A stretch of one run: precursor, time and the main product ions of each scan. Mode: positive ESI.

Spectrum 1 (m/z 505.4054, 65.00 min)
• 225.1608,120
• 235.1656,57
• 253.2763,31
• 283.2497,46
• 417.2816,50
• 421.6589,44
• 433.4341,84
• 435.5014,34
• 445.4551,33
• 449.4141,175
• 469.4670,110
• 487.5132,999
• 488.4073,264

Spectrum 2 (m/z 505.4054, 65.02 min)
• 207.1816,40
• 225.1737,91
• 235.2095,53
• 379.4180,37
• 389.4390,37
• 407.4509,50
• 433.4530,57
• 445.5179,43
• 447.3527,49
• 449.4149,197
• 459.5539,38
• 463.5435,43
• 469.5621,113
• 473.4225,31
• 487.5116,999
• 488.4585,209

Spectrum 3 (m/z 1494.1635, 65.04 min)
• 734.5952,987
• 748.6788,146
• 760.6384,999
• 774.7079,128
• 917.7438,53
• 943.7844,61
• 1435.1757,40

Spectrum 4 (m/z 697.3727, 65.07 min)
• 305.3414,135
• 311.2846,102
• 312.3455,34
• 323.2921,999
• 325.3125,43
• 340.0437,262
• 340.9229,112
• 356.9950,162
• 412.4128,31
• 573.5725,162
• 641.3586,72
• 679.4289,317
• 680.3140,675

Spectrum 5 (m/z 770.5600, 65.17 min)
• 184.0224,209
• 627.6002,64
• 628.6576,116
• 629.6013,999
• 630.2876,42

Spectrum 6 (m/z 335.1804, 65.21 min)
• 192.9593,31
• 205.0244,50
• 213.1200,103
• 215.1837,80
• 222.9980,221
• 243.1242,436
• 271.1744,444
• 277.1349,96
• 279.0715,999
• 281.1685,67
• 305.1374,40
• 317.3359,33

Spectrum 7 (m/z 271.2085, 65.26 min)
• 121.1202,59
• 159.1020,475
• 187.2137,33
• 201.0842,30
• 213.1503,38
• 215.0804,999
• 253.1675,57
• 254.2811,49

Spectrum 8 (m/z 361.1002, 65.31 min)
• 146.9720,173
• 158.9930,38
• 164.9882,99
• 210.9363,79
• 215.0555,40
• 223.0202,96
• 279.0818,262
• 305.0028,999
• 331.0749,177
• 343.1532,40

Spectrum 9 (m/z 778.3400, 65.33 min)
• 91.0552,126
• 93.0705,80
• 95.0865,128
• 97.1024,97
• 105.0709,99
• 109.1025,97
• 119.0862,96
• 123.1180,74
• 133.1009,83
• 184.0753,999
• 185.0786,94
• 209.8594,68
• 264.2712,140
• 269.2514,121
• 283.2669,232
• 297.2793,119
• 387.2934,157
• 557.3237,70

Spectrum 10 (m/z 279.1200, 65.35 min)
• 187.0879,49
• 193.0685,41
• 199.1646,31
• 205.0437,104
• 215.1260,276
• 223.0306,999
• 261.2007,37

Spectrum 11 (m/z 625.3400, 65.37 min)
• 361.0686,98
• 362.0738,152
• 363.0733,82
• 417.1718,502
• 418.1495,999
• 419.1135,736

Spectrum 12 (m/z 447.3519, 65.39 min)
• 85.0970,219
• 99.1233,168
• 141.1108,734
• 149.0034,52
• 289.0757,999
• 307.1828,385
• 429.4920,31

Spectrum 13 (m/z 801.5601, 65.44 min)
• 183.9976,124
• 203.0986,45
• 219.0836,999
• 727.9055,38
• 728.5575,53
• 782.9794,52
• 784.2542,383

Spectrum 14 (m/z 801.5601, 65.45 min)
• 183.9971,98
• 203.0923,35
• 219.0975,999
• 560.1232,58
• 616.2227,30
• 660.7747,40
• 728.3876,108
• 782.8853,75
• 783.8264,166
• 784.6975,240

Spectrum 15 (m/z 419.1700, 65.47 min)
• 280.1181,32
• 306.0175,53
• 307.0031,54
• 361.1378,43
• 362.0968,362
• 363.0837,999
• 389.2197,115
• 401.4775,45

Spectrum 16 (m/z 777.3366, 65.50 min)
• 184.0149,363
• 364.2645,136
• 365.2625,116
• 385.3566,385
• 386.3489,438
• 387.2915,211
• 388.4372,331
• 390.2029,629
• 391.2657,287
• 392.2679,955
• 393.2946,999
• 413.4316,118
• 664.6077,172
• 733.5023,197
• 741.4452,155
• 758.6252,233
• 759.6788,715
• 760.5498,582

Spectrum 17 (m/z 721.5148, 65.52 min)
• 184.0384,999
• 185.1028,152
• 255.2681,58
• 397.2599,120
• 409.4477,55
• 423.3223,42
• 465.4984,57
• 479.5051,69
• 535.6674,51
• 549.7167,62
• 649.6377,82
• 661.7107,64
• 664.3756,42
• 665.3359,63
• 690.5549,44
• 702.8140,48
• 703.7738,208
• 704.7773,76

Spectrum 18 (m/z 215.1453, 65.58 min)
• 127.0356,33
• 151.0441,35
• 159.0588,999
• 173.0971,47
• 183.1453,34
• 187.1208,104
• 197.1878,145

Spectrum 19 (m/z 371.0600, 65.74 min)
• 195.0088,248
• 215.1259,66
• 216.1972,75
• 230.2731,72
• 243.1958,64
• 244.2011,131
• 257.2296,63
• 258.2287,141
• 259.1662,61
• 272.2242,129
• 286.2619,144
• 294.8507,127
• 300.2906,105
• 310.9834,85
• 314.2631,75
• 328.9483,999
• 353.0150,197
• 355.0461,233

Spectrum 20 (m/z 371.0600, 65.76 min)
• 195.0592,222
• 216.2152,94
• 229.2110,68
• 230.2316,95
• 244.2732,147
• 257.2954,68
• 258.3087,179
• 271.2934,74
• 272.3159,180
• 286.3111,154
• 295.0219,102
• 300.3373,143
• 311.0404,83
• 314.3810,73
• 329.0630,999
• 350.3994,78
• 353.0551,205
• 355.1159,186

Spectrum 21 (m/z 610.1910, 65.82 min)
• 149.0465,166
• 167.0573,74
• 221.0867,221
• 239.0975,190
• 281.0543,103
• 285.0130,249
• 299.0651,247
• 344.9802,46
• 355.0736,999
• 400.9888,99
• 415.0415,115
• 418.9996,90

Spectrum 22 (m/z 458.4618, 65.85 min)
• 206.0897,65
• 290.3406,63
• 319.3986,120
• 325.3501,169
• 326.2695,85
• 334.7501,64
• 335.3871,62
• 351.1986,59
• 394.2432,78
• 402.1205,762
• 403.2022,130
• 413.4521,59
• 416.4001,75
• 429.2141,999
• 430.2351,131
• 440.4705,474
• 441.4527,448
• 442.4306,180

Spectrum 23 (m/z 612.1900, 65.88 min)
• 149.0465,266
• 167.0572,159
• 221.0867,295
• 223.0829,115
• 239.0974,220
• 241.0940,107
• 285.0128,306
• 286.0134,121
• 287.0099,250
• 299.0650,220
• 300.0655,118
• 301.0623,194
• 355.0736,657
• 356.0746,407
• 357.0716,999
• 402.9868,140
• 417.0383,124
• 420.9977,129

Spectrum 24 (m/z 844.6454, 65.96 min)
• 104.8849,55
• 109.1095,49
• 117.0395,48
• 147.0986,54
• 182.1923,508
• 184.0753,999
• 234.7680,67
• 234.8196,50
• 242.9715,61
• 310.3104,59
• 313.9635,54
• 605.0038,56
• 639.2887,126
• 676.2162,108
• 732.2788,345
• 787.3353,86
• 788.3427,837
• 789.3488,113

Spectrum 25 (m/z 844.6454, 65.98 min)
• 182.1639,999
• 639.3595,59
• 682.7540,41
• 732.4686,65
• 784.6039,40
• 785.6616,35
• 786.7655,36
• 787.4496,64
• 788.4152,676
• 789.3844,221
• 825.8896,50
• 826.9766,102
• 827.9146,47

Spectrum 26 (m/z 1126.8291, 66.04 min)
• 297.3321,356
• 311.3014,271
• 463.3788,560
• 464.5092,999
• 498.5537,554
• 685.6012,543
• 686.5806,495
• 831.9408,274
• 843.4194,237
• 900.6895,415
• 908.5995,244
• 1045.4897,456
• 1067.0697,239
• 1068.9454,264
• 1070.8737,362
• 1073.7596,403
• 1091.7897,493
• 1108.8813,360

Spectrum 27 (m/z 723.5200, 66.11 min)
• 599.6006,97
• 608.4724,38
• 663.6583,119
• 664.5411,999
• 665.5547,36

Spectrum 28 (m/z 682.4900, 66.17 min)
• 297.3229,139
• 299.2301,175
• 369.1538,208
• 413.4243,123
• 465.5652,147
• 502.6103,345
• 521.7701,155
• 525.5988,161
• 549.5858,270
• 562.4736,248
• 584.6272,330
• 619.6398,219
• 624.1696,116
• 626.5586,434
• 635.6257,146
• 637.4495,213
• 664.6824,999
• 665.8658,794

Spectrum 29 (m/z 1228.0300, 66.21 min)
• 563.6560,80
• 564.7258,139
• 565.5472,999
• 686.8053,45
• 781.3679,92
• 791.0609,45
• 859.0557,45
• 943.9100,46
• 1074.8214,38
• 1125.0411,43
• 1128.4828,36
• 1163.7330,36
• 1192.2739,107
• 1193.2552,45
• 1195.9983,68
• 1200.3624,64
• 1209.8910,127
• 1210.7258,51

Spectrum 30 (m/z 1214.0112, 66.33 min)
• 281.2806,40
• 296.3218,59
• 309.3609,48
• 551.6772,999
• 643.9794,48
• 647.4877,42
• 666.7821,37
• 779.9723,38
• 852.7107,200
• 947.7499,110
• 957.0103,92
• 1007.6084,79
• 1032.9542,97
• 1127.8512,40
• 1154.1956,66
• 1156.1528,101
• 1186.9392,39
• 1195.9761,227

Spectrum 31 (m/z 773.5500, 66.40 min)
• 184.0535,999
• 185.1481,139
• 194.9966,87
• 221.1157,105
• 370.2715,76
• 416.1849,108
• 417.0365,240
• 433.2377,82
• 579.6537,87
• 630.7811,77
• 631.8918,93
• 632.7351,974
• 649.6362,179
• 731.6840,129
• 737.8026,77
• 754.9050,117
• 755.7926,525
• 756.7391,79

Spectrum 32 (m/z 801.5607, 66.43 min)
• 184.0064,101
• 203.1542,69
• 219.1314,999
• 560.2533,43
• 728.2571,102
• 758.5389,47
• 782.8864,49
• 784.3772,300

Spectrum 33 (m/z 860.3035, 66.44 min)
• 314.3358,999
• 315.3386,90
• 576.0593,42
• 608.0704,327
• 620.1421,47
• 650.1227,45
• 800.6412,50

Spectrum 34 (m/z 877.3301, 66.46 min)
• 383.2369,157
• 561.6218,111
• 577.5094,408
• 578.5481,308
• 591.6056,140
• 603.5231,176
• 605.7823,124
• 619.4545,126
• 671.5525,127
• 736.6626,145
• 747.7329,142
• 816.9315,189
• 821.6271,196
• 842.7936,168
• 847.4927,201
• 849.4631,143
• 859.4900,957
• 860.5293,999

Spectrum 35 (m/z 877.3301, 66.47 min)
• 310.3434,234
• 311.3725,310
• 382.1681,188
• 460.9023,152
• 551.6134,164
• 577.5730,781
• 578.5703,250
• 592.7515,152
• 603.5638,425
• 658.6255,155
• 816.6843,168
• 820.5402,147
• 824.5972,216
• 842.1471,258
• 842.7604,209
• 859.7233,999
• 860.3978,880
• 861.2058,216

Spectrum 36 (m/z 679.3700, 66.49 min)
• 143.0839,98
• 309.3175,153
• 373.4521,83
• 381.3944,216
• 395.4600,875
• 409.4102,163
• 423.4855,144
• 451.4692,359
• 507.6747,156
• 550.6765,121
• 566.3844,100
• 606.5103,110
• 607.7612,192
• 611.4042,105
• 623.3255,221
• 660.9282,274
• 661.7623,999
• 662.6400,515

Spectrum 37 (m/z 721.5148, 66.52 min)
• 184.0541,578
• 185.0089,61
• 255.2359,60
• 380.3876,63
• 397.3670,236
• 445.4298,54
• 465.3810,52
• 479.4663,169
• 574.9113,77
• 579.4867,93
• 580.6295,999
• 581.6121,78
• 592.5652,132
• 661.6089,72
• 663.7994,126
• 685.7896,90
• 703.7543,59
• 704.7089,88

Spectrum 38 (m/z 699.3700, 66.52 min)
• 253.2470,32
• 269.3155,68
• 295.1260,51
• 323.3258,739
• 325.3969,443
• 340.0940,112
• 341.1235,84
• 342.0609,250
• 357.3254,252
• 369.9097,96
• 375.3641,85
• 429.3813,381
• 447.1061,45
• 612.8094,38
• 643.5729,69
• 680.5302,102
• 681.7418,764
• 682.3943,999

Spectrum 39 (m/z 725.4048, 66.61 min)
• 311.3269,58
• 339.8505,255
• 351.2921,999
• 361.2859,83
• 362.3521,74
• 364.2824,224
• 365.3214,202
• 468.4062,40
• 531.5142,35
• 599.6302,36
• 627.6406,155
• 653.6180,47
• 666.7446,109
• 682.4180,122
• 690.6031,35
• 706.5234,84
• 707.7828,359
• 708.4341,513

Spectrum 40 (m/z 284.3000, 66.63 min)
• 158.0860,143
• 186.2233,31
• 223.1011,32
• 228.1515,42
• 247.2596,48
• 248.2470,81
• 249.2206,516
• 256.2606,173
• 267.2520,999

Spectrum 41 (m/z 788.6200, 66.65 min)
• 184.0071,999
• 184.9846,164
• 185.9704,60
• 732.3204,126
• 770.7388,49

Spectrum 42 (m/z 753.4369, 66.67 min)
• 339.9835,256
• 361.3445,698
• 362.2372,210
• 364.3613,170
• 365.3529,169
• 379.3858,999
• 390.3377,130
• 391.3456,76
• 392.3152,707
• 393.3228,785
• 521.5894,52
• 522.6409,60
• 612.6287,156
• 694.5835,77
• 710.6761,70
• 734.5859,102
• 735.6132,472
• 736.5112,402

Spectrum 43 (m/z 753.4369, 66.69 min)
• 339.9187,224
• 361.3500,556
• 362.3042,287
• 364.2761,146
• 365.2406,139
• 379.3620,999
• 389.4473,83
• 390.3287,109
• 392.3103,877
• 393.3285,667
• 480.4786,70
• 522.5488,87
• 612.6919,257
• 616.5072,76
• 694.6057,69
• 709.5571,77
• 735.4368,559
• 736.4637,462

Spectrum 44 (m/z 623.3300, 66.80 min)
• 361.0711,158
• 417.1416,999
• 451.4271,50
• 511.2813,38
• 567.2792,100

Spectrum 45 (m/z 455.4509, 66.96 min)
• 315.1898,58
• 357.4157,42
• 383.3956,311
• 399.3253,98
• 437.4742,999
• 438.5136,69

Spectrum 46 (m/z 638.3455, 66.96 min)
• 95.0867,45
• 115.0401,87
• 147.1183,94
• 239.0491,47
• 283.2664,758
• 311.2976,709
• 337.0270,293
• 338.0309,147
• 393.0909,351
• 394.0948,326
• 469.1204,49
• 470.1278,84
• 525.1868,180
• 526.1888,585
• 581.2505,161
• 582.2521,999

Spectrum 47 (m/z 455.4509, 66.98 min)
• 329.3709,85
• 342.2580,33
• 365.4089,60
• 383.4312,249
• 399.2810,79
• 437.4587,999
• 438.4459,148

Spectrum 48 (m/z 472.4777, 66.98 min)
• 109.1022,999
• 131.0772,856
• 317.7171,780
• 343.6847,835
• 421.8085,808
• 432.2656,723

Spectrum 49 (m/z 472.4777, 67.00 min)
• 215.1422,88
• 216.1026,68
• 279.1730,185
• 361.4154,74
• 373.4501,84
• 385.4036,66
• 390.3224,84
• 396.3933,72
• 409.4373,221
• 412.3669,227
• 416.2677,110
• 417.1743,119
• 423.7764,102
• 426.9846,115
• 436.8554,201
• 443.4923,93
• 454.5161,887
• 455.4885,999

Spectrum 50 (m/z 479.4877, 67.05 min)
• 389.4122,51
• 405.4278,165
• 407.4389,72
• 425.4323,999
• 426.1567,40
• 443.5203,37
• 461.4526,157

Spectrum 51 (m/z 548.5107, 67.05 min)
• 95.0865,46
• 97.1020,47
• 109.1019,69
• 121.1027,49
• 123.1182,44
• 135.1187,50
• 149.1334,34
• 247.2454,99
• 264.2713,91
• 265.2557,140
• 281.2984,366
• 282.2868,364
• 282.2995,389
• 284.2979,999
• 309.3299,322
• 310.3331,469
• 360.1641,39
• 376.1540,57

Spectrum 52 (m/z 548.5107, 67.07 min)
• 265.2474,72
• 281.2416,181
• 282.2368,999
• 283.0052,47
• 284.2456,699
• 309.2965,171
• 310.2622,242
• 341.2213,49
• 342.1525,151
• 475.4228,312
• 512.5994,51
• 513.5067,41
• 530.5404,587
• 531.4490,191

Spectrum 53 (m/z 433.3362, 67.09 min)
• 85.1220,479
• 99.0303,214
• 127.1029,623
• 141.0271,648
• 149.0242,170
• 153.1260,59
• 275.1589,859
• 289.0789,999
• 293.2151,309
• 307.2262,285
• 319.0060,86
• 320.9167,461
• 322.9600,261
• 345.1884,67
• 349.3616,122
• 377.1091,495
• 415.4069,775
• 416.2829,158

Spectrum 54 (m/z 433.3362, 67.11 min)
• 85.0871,414
• 99.0851,160
• 127.0726,859
• 141.1090,761
• 149.0356,222
• 171.1763,84
• 275.1162,830
• 289.1866,999
• 293.1265,333
• 307.1555,361
• 320.9171,536
• 322.8571,430
• 335.3751,86
• 377.1700,485
• 397.3491,75
• 414.7762,74
• 415.4406,844
• 416.3016,431

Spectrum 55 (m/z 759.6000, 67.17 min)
• 116.9692,280
• 184.0753,427
• 195.0381,999
• 314.3082,78

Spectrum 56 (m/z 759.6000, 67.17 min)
• 184.0268,193
• 194.9564,999
• 280.9630,97
• 282.0558,53
• 314.3682,42
• 429.2090,30
• 430.1681,31
• 503.3306,47
• 504.1613,83
• 565.5742,474
• 741.8521,77

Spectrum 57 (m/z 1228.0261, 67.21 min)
• 282.1356,88
• 309.2342,122
• 310.2300,68
• 512.7152,69
• 565.6313,999
• 623.4286,80
• 772.1473,56
• 779.4105,85
• 811.7207,76
• 943.6279,58
• 1086.4861,121
• 1142.6764,82
• 1151.1041,59
• 1163.5828,123
• 1182.1294,57
• 1193.2963,217
• 1209.6761,77
• 1210.8259,138

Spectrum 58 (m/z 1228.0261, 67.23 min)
• 310.3131,154
• 378.3421,62
• 565.6815,999
• 606.7875,94
• 627.1869,125
• 691.8002,62
• 740.6184,120
• 764.6683,65
• 774.6075,102
• 792.6438,76
• 940.0320,60
• 999.8921,62
• 1022.4878,73
• 1098.2058,90
• 1121.3129,64
• 1168.7906,101
• 1175.3606,83
• 1210.2035,395

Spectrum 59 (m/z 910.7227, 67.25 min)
• 451.6517,277
• 460.4841,197
• 462.3389,183
• 479.7256,285
• 497.5064,250
• 595.5852,323
• 637.5974,194
• 649.6545,171
• 650.4541,207
• 668.8591,190
• 778.6458,254
• 847.9301,317
• 850.7617,210
• 854.8262,202
• 875.7083,304
• 884.0798,187
• 892.8553,999
• 893.8306,440

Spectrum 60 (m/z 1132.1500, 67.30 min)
• 406.2493,220
• 423.1467,305
• 559.4369,306
• 566.7633,891
• 685.6641,999
• 707.9277,439
• 741.9153,252
• 753.8895,353
• 837.5826,269
• 926.1162,321
• 937.6971,303
• 969.0487,303
• 996.8801,557
• 1005.8999,219
• 1073.3286,335
• 1097.6708,339
• 1102.7805,476
• 1113.6859,255

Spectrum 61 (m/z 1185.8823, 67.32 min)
• 565.6622,999
• 629.6384,237
• 635.4347,218
• 795.5085,257
• 797.6151,278
• 827.7694,227
• 853.8877,243
• 888.0031,207
• 914.6228,339
• 949.0637,325
• 958.6412,295
• 1099.3098,261
• 1107.8773,523
• 1125.5692,221
• 1138.9972,212
• 1141.8457,260
• 1151.0188,544
• 1167.9727,648

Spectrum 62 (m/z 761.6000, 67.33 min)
• 184.0438,999
• 185.0511,186
• 194.9906,107
• 195.9501,38
• 567.6663,61
• 620.6636,61
• 761.6021,289

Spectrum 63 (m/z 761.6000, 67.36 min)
• 183.9803,999
• 184.9805,157
• 194.9277,106
• 506.0973,31
• 567.6224,55
• 620.6151,50
• 743.7253,33
• 761.5941,338

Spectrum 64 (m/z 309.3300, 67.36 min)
• 308.2975,8
• 309.1733,5
• 309.2226,6
• 309.2386,7
• 309.2550,7
• 309.2727,9
• 309.3298,999
• 309.3868,6

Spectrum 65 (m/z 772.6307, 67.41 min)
• 184.0041,999
• 631.5814,268
• 754.8438,40

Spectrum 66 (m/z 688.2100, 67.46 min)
• 149.0466,407
• 221.0868,234
• 223.0820,176
• 225.0457,304
• 227.0417,230
• 239.0975,215
• 241.0942,184
• 287.0099,209
• 343.0197,357
• 356.0751,177
• 357.0720,478
• 358.0724,215
• 359.0351,342
• 360.0327,333
• 361.0301,999
• 362.0299,425
• 363.0279,445
• 431.0914,233

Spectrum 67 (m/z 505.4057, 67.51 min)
• 151.0938,37
• 281.3101,33
• 369.1823,44
• 379.3857,31
• 409.3746,37
• 418.0717,40
• 421.3899,42
• 449.8544,64
• 455.4725,116
• 459.5089,44
• 474.2127,53
• 487.4945,999
• 488.4612,202

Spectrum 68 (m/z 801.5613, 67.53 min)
• 184.0026,204
• 203.1137,69
• 219.0980,999
• 560.3551,48
• 660.6104,35
• 727.7579,41
• 728.5759,78
• 782.6532,49
• 783.7708,159
• 784.4829,265

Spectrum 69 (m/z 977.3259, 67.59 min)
• 493.4223,293
• 497.6066,266
• 530.0017,287
• 605.3516,243
• 655.9608,330
• 703.4980,328
• 765.6428,252
• 769.8673,309
• 783.7522,323
• 902.9608,251
• 919.6971,759
• 920.7012,999
• 921.5338,811
• 924.6926,244
• 942.0652,641
• 943.3776,248
• 959.1902,588
• 959.9589,438

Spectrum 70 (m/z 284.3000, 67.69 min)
• 139.1453,42
• 151.1803,41
• 158.1594,147
• 223.0745,30
• 247.1999,74
• 248.2627,86
• 249.2444,474
• 256.2926,160
• 266.3062,244
• 267.2498,999

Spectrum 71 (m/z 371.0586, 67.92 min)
• 195.0178,200
• 259.2007,51
• 268.9103,40
• 294.9977,117
• 310.9849,85
• 329.0377,999
• 353.0495,174
• 355.1066,123

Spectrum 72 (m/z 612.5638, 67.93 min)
• 149.0469,62
• 221.0878,101
• 223.0818,34
• 239.0974,42
• 264.2713,744
• 285.0123,61
• 287.0073,66
• 299.0671,56
• 301.0608,48
• 355.0735,172
• 356.0760,104
• 357.0717,300
• 417.0410,54
• 420.9944,43
• 444.1843,99
• 499.2442,178
• 500.2477,999
• 556.3099,250

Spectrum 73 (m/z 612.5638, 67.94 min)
• 264.2113,279
• 313.2393,571
• 339.2601,449
• 355.0481,237
• 356.0665,151
• 357.0504,413
• 358.0390,60
• 423.4344,49
• 451.4002,147
• 479.5485,44
• 500.2910,131
• 549.6052,67
• 555.3938,146
• 556.3293,999
• 557.2423,59
• 577.5628,594
• 594.5609,315
• 595.5131,688

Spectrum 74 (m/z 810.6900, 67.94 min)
• 146.9833,163
• 184.0753,999
• 605.5569,66
• 627.5388,100
• 751.5339,32

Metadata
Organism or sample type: Mus musculus
Acquired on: LTQ Orbitrap Velos
Preparation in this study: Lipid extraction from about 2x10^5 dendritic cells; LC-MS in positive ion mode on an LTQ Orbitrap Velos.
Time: 4 h
Method: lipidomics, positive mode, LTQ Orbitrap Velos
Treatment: West Nile virus wild type (WNV-NY)
Material: dendritic cells
Study: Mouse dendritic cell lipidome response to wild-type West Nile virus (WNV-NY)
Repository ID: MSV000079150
